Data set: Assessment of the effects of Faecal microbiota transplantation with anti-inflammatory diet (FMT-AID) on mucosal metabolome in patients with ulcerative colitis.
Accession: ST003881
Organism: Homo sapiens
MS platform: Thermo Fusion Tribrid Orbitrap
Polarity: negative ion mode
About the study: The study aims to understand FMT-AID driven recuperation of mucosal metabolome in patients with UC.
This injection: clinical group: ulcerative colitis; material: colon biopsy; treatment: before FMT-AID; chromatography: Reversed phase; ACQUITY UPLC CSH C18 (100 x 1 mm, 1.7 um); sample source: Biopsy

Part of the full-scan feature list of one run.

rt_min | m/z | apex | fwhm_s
5.99 | 182.0458 | 7.3e4 | 9
5.99 | 281.1120 | 5.1e4 | 9
5.99 | 202.0180 | 2.7e4 | 28
5.99 | 250.0334 | 2.6e4 | 7
5.99 | 342.1674 | 2.0e4 | 7
5.99 | 397.0614 | 8.7e3 | 27
5.99 | 183.0299 | 8.2e3 | 14
5.99 | 137.0355 | 8.1e3 | 82
5.99 | 230.9970 | 7.7e3 | 23
5.99 | 154.9961 | 7.1e3 | 107
5.99 | 248.0777 | 6.9e3 | 28
5.99 | 113.0606 | 6.4e3 | 34
6.02 | 178.9777 | 5.5e4 | 251
6.02 | 146.9232 | 3.4e4 | 16
6.02 | 272.9674 | 1.5e4 | 149
6.02 | 576.2425 | 1.3e4 | 9
6.02 | 162.9332 | 9.2e3 | 14
6.02 | 283.9135 | 8.8e3 | 96
6.02 | 208.9345 | 7.7e3 | 25
6.02 | 159.9792 | 7.2e3 | 25
6.02 | 205.0871 | 6.8e3 | 7
6.02 | 123.0279 | 5.6e3 | 12
6.05 | 550.0913 | 7.9e3 | 9
6.05 | 277.8769 | 7.8e3 | 80
6.05 | 150.9816 | 6.8e3 | 34
6.05 | 241.8922 | 5.8e3 | 16
6.05 | 314.8741 | 5.5e3 | 28
6.08 | 660.2754 | 4.5e4 | 9
6.08 | 178.9490 | 2.8e4 | 256
6.08 | 289.0654 | 2.4e4 | 9
6.08 | 735.3326 | 1.7e4 | 9
6.08 | 628.2952 | 1.5e4 | 7
6.08 | 324.0373 | 1.3e4 | 110
6.08 | 718.2896 | 7.8e3 | 12
6.08 | 237.0617 | 7.6e3 | 53
6.08 | 324.8823 | 6.7e3 | 11
6.11 | 440.8891 | 2.2e4 | 169
6.11 | 112.9990 | 2.0e4 | 14
6.11 | 529.2629 | 1.4e4 | 11
6.11 | 136.0403 | 1.2e4 | 330
6.11 | 189.0768 | 9.2e3 | 20
6.11 | 218.9634 | 8.1e3 | 12
6.11 | 196.0615 | 7.3e3 | 52
6.11 | 203.0866 | 6.9e3 | 25
6.11 | 305.0182 | 6.9e3 | 23
6.11 | 234.9119 | 6.2e3 | 30
6.11 | 337.8883 | 6.2e3 | 28
6.14 | 157.0117 | 4.9e4 | 259
6.14 | 91.0129 | 4.2e4 | 27
6.14 | 307.8907 | 2.2e4 | 178
6.14 | 199.0070 | 1.4e4 | 110
6.14 | 576.8641 | 9.1e3 | 48
6.14 | 443.8656 | 9.0e3 | 87
6.14 | 442.2784 | 8.8e3 | 9
6.14 | 187.9418 | 7.8e3 | 53
6.17 | 304.9141 | 5.5e4 | 231
6.17 | 220.0649 | 3.7e4 | 11
6.17 | 169.0142 | 1.9e4 | 59
6.17 | 375.8781 | 1.7e4 | 160
6.17 | 166.9243 | 1.7e4 | 254
6.17 | 162.9336 | 9.6e3 | 16
6.17 | 701.3846 | 8.1e3 | 7
6.17 | 106.0192 | 7.3e3 | 43
6.17 | 95.0249 | 7.2e3 | 16
6.17 | 497.5690 | 5.9e3 | 14
6.20 | 191.9463 | 2.7e4 | 256
6.20 | 229.8743 | 1.8e4 | 181
6.20 | 627.1222 | 1.3e4 | 133
6.20 | 452.9230 | 1.2e4 | 162
6.20 | 132.8677 | 1.1e4 | 112
6.20 | 176.9520 | 1.0e4 | 306
6.20 | 139.0399 | 9.5e3 | 179
6.20 | 472.2413 | 7.9e3 | 7
6.20 | 134.8648 | 7.0e3 | 32
6.20 | 115.0206 | 6.9e3 | 48
6.20 | 127.0035 | 6.8e3 | 30
6.20 | 202.9610 | 6.5e3 | 27
6.20 | 260.9023 | 5.4e3 | 9
6.23 | 378.9186 | 5.8e4 | 170
6.23 | 411.1272 | 3.2e4 | 9
6.23 | 508.8766 | 1.7e4 | 153
6.23 | 176.9603 | 1.6e4 | 256
6.23 | 242.0672 | 1.2e4 | 60
6.23 | 326.9037 | 1.0e4 | 89
6.23 | 171.9469 | 8.8e3 | 158
6.23 | 162.9823 | 8.1e3 | 67
6.23 | 121.9439 | 7.8e3 | 41
6.23 | 150.9825 | 7.8e3 | 27
6.23 | 231.8714 | 7.4e3 | 41
6.23 | 132.0123 | 6.8e3 | 39
6.23 | 146.0246 | 5.8e3 | 11
6.26 | 246.0385 | 2.6e4 | 11
6.26 | 206.0459 | 2.2e4 | 7
6.26 | 500.3093 | 1.6e4 | 11
6.26 | 300.9024 | 1.4e4 | 144
6.26 | 413.2044 | 1.1e4 | 18
6.26 | 237.9078 | 8.8e3 | 108
6.26 | 787.4575 | 8.6e3 | 7
6.26 | 139.0148 | 7.7e3 | 11
6.26 | 137.9910 | 6.6e3 | 30
